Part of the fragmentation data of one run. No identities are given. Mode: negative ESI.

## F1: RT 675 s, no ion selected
mz 255.200 abund 100.0

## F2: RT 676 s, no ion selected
mz 255.200 abund 100.0

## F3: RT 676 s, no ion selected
mz 255.200 abund 100.0

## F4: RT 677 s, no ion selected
mz 255.200 abund 100.0

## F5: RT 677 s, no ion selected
mz 255.200 abund 100.0

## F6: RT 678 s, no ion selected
mz 255.200 abund 100.0

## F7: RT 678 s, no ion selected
mz 255.200 abund 100.0

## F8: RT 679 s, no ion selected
mz 255.200 abund 100.0

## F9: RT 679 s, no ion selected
mz 255.200 abund 100.0

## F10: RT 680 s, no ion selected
mz 255.200 abund 100.0

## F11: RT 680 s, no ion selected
mz 255.200 abund 100.0

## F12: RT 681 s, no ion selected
mz 255.200 abund 100.0

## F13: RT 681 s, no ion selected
mz 255.200 abund 100.0

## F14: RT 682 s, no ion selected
mz 255.200 abund 100.0

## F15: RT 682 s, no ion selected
mz 255.200 abund 100.0

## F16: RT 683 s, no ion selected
mz 255.200 abund 100.0

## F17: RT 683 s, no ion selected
mz 255.200 abund 100.0

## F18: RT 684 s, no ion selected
mz 255.200 abund 100.0

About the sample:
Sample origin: Mus musculus
Instrument: Agilent 6460 QQQ
Study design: Mouse liver metabolites were mixed with condensates of the MED1 low-complexity domain and phage lambda RNA. Input, aqueous and condensate phases were compared to quantify phospholipid enrichment using isotope-labelled standards. Subsets varied the timing of metabolite addition and the heat step.
Extract: no heat step
Method: standard dilution 1 in 20
Treatment: MED1 low-complexity domain with 150 nM RNA
Material: liver metabolite extract with MED1 condensates
Fraction: input
Metabolite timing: added before incubation
Project: Biomolecular condensates create phospholipid-enriched microenvironments (Part 6)
Accession: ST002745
